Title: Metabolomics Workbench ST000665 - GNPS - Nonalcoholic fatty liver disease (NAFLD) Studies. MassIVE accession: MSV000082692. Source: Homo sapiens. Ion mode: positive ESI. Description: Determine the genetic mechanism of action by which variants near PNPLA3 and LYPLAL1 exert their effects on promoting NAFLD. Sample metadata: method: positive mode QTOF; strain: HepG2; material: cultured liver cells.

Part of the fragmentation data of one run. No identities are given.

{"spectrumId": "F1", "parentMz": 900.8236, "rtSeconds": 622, "peaks": [[575.5009, 43], [576.5042, 99], [577.5082, 100], [600.5031, 47], [601.5098, 69], [603.5269, 38], [627.5266, 22], [628.5344, 26], [629.5382, 42], [883.7592, 65]]}

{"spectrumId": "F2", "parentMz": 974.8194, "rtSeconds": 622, "peaks": [[144.1017, 3], [195.0353, 17], [601.5162, 5], [629.5441, 17], [649.5136, 5], [651.5316, 3], [675.5305, 5], [853.7275, 3], [957.7845, 7], [974.8096, 100]]}

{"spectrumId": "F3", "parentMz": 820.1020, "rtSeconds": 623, "peaks": [[520.4308, 20], [521.4477, 32], [523.6053, 64], [547.4639, 49], [549.4921, 100], [550.4995, 40], [551.4930, 79], [551.5186, 20], [575.5081, 33], [761.5967, 35]]}

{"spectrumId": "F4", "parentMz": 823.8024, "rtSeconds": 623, "peaks": [[521.4554, 7], [522.4586, 12], [523.4698, 43], [524.4722, 57], [549.4843, 77], [550.4877, 100], [551.4994, 56], [552.5029, 72], [577.5172, 38], [578.5192, 60]]}

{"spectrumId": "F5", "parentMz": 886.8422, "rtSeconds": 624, "peaks": [[563.5027, 34], [575.5035, 54], [587.5034, 100], [589.5184, 83], [601.5182, 63], [603.5331, 20], [613.5193, 27], [615.5350, 70], [868.8457, 28], [869.7590, 38]]}

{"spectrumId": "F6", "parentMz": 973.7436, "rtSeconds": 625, "peaks": [[195.0368, 59], [549.4913, 7], [575.5023, 9], [575.5214, 4], [853.7248, 4], [879.7341, 4], [913.7302, 25], [931.6987, 4], [956.6799, 7], [973.7336, 100]]}

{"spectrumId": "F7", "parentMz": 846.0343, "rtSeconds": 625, "peaks": [[184.0717, 45], [265.2484, 27], [547.4720, 46], [563.5063, 100], [573.4746, 44], [575.5037, 44], [576.5042, 44], [577.5089, 47], [577.5287, 37], [591.5425, 27]]}

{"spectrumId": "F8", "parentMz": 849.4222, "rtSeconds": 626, "peaks": [[549.4841, 100], [550.4874, 70], [551.5009, 18], [552.5053, 18], [575.4998, 93], [576.5032, 66], [577.5142, 99], [578.5181, 72], [603.5338, 15], [604.5373, 17]]}

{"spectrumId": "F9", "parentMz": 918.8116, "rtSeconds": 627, "peaks": [[88.0768, 5], [612.8849, 8], [613.8909, 100], [614.8955, 29], [918.8138, 44]]}

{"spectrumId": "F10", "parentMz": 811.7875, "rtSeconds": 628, "peaks": [[509.4545, 4], [510.4579, 6], [523.4698, 12], [524.4737, 20], [537.4859, 53], [538.4894, 100], [551.5033, 23], [552.5055, 48], [565.5178, 11], [566.5203, 22]]}

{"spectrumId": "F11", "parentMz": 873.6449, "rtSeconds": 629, "peaks": [[549.4857, 60], [550.4872, 71], [573.4886, 50], [574.4904, 84], [575.4999, 93], [600.5018, 50], [602.5219, 68], [603.5274, 66], [604.5386, 100], [856.7444, 55]]}

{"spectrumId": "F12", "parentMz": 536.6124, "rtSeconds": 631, "peaks": [[284.3321, 5], [534.8982, 8], [536.6092, 100]]}

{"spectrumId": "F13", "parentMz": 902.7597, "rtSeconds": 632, "peaks": [[577.5118, 28], [578.5212, 24], [601.5167, 29], [602.5211, 78], [603.5257, 100], [604.5364, 55], [605.5402, 59], [629.5425, 26], [631.5552, 25], [885.7795, 42]]}

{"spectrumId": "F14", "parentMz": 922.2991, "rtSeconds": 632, "peaks": [[577.5211, 2], [578.5139, 2], [615.8741, 2], [615.8895, 4], [616.8869, 3], [617.8994, 4], [623.5199, 2], [651.5110, 1], [905.7509, 20], [922.2963, 100]]}

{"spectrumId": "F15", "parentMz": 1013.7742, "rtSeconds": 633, "peaks": [[116.9692, 6], [195.0360, 100], [855.7359, 10], [893.7523, 3], [914.8844, 2], [931.7643, 21], [1013.7675, 83]]}

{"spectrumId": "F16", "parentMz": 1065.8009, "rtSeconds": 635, "peaks": [[116.9639, 4], [195.0363, 87], [829.7368, 3], [850.8044, 3], [855.7222, 3], [856.7283, 2], [871.7206, 14], [961.7382, 4], [1048.9457, 3], [1065.7931, 100]]}

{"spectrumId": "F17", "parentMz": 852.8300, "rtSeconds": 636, "peaks": [[550.4897, 18], [551.4974, 43], [552.5034, 69], [553.5060, 66], [577.5162, 41], [578.5184, 94], [579.5209, 100], [580.5347, 12], [581.5381, 13], [607.5551, 7]]}

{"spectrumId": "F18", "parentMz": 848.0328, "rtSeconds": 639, "peaks": [[547.4645, 29], [548.4795, 44], [549.4843, 23], [565.5108, 36], [575.4968, 50], [576.5052, 100], [577.5187, 36], [578.5197, 29], [591.5269, 20], [830.8165, 28]]}

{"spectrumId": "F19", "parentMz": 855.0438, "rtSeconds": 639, "peaks": [[551.4942, 13], [552.4993, 31], [553.5065, 49], [554.5106, 55], [555.5131, 27], [578.5211, 25], [579.5245, 70], [580.5272, 100], [581.5287, 77], [582.5410, 13]]}

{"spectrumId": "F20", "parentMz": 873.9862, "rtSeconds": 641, "peaks": [[549.4910, 17], [551.5062, 24], [563.4961, 34], [565.5133, 70], [577.5153, 78], [579.5364, 14], [591.5295, 100], [593.5487, 13], [601.5225, 14], [605.5394, 18]]}

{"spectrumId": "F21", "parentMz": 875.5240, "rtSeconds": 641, "peaks": [[551.5001, 9], [575.5012, 59], [576.5017, 100], [577.5197, 40], [578.5187, 22], [602.5163, 19], [603.5360, 36], [604.5375, 55], [605.5420, 9], [858.7576, 17]]}

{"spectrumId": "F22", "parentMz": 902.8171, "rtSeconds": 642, "peaks": [[575.4996, 31], [577.5140, 44], [601.5152, 29], [603.5284, 100], [605.1417, 9], [605.5423, 31], [629.5450, 42], [631.5616, 33], [885.7850, 32], [902.8078, 52]]}

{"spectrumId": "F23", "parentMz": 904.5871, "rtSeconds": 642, "peaks": [[577.5130, 14], [578.5206, 18], [579.5243, 14], [603.5315, 48], [604.5349, 100], [605.5383, 85], [606.5509, 11], [630.5519, 15], [631.5567, 18], [887.7914, 14]]}

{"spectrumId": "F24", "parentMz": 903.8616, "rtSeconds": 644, "peaks": [[577.5187, 25], [578.5213, 37], [602.5222, 26], [603.5322, 77], [604.5352, 100], [605.5524, 19], [606.5520, 34], [630.5532, 38], [632.5692, 23], [886.7938, 24]]}

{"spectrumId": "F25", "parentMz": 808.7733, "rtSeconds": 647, "peaks": [[184.0745, 6], [509.4908, 18], [535.5058, 100], [537.5187, 44], [549.4850, 14], [551.4911, 6], [563.5381, 16], [748.5582, 16], [791.7363, 13], [808.7657, 52]]}

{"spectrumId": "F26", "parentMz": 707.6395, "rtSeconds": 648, "peaks": [[59.0628, 17], [184.0734, 37], [185.0767, 10], [369.3456, 10], [371.3618, 19], [372.3639, 13], [409.4063, 14], [550.6339, 54], [690.7189, 18], [707.6332, 100]]}

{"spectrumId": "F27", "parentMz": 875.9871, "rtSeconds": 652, "peaks": [[552.5054, 6], [575.5007, 61], [576.5023, 100], [577.5180, 14], [578.5195, 17], [602.5198, 13], [603.5363, 25], [604.5386, 54], [857.7637, 8], [858.7434, 8]]}

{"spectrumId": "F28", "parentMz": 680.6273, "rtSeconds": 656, "peaks": [[147.1169, 2], [287.2736, 2], [369.3515, 100], [381.3536, 8], [383.3690, 11], [495.2651, 3], [551.3315, 4], [607.3956, 4], [663.4514, 15], [680.6307, 25]]}

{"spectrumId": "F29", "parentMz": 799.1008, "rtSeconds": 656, "peaks": [[217.0179, 51], [393.0308, 2], [411.0466, 100], [564.6462, 11], [564.6714, 2], [587.0681, 7], [605.0720, 22], [799.1011, 16]]}

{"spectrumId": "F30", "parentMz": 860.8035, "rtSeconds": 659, "peaks": [[547.4689, 28], [549.4835, 7], [561.5045, 5], [575.5023, 52], [577.5175, 39], [589.5157, 9], [593.5945, 5], [603.5312, 75], [675.6215, 4], [860.7996, 100]]}
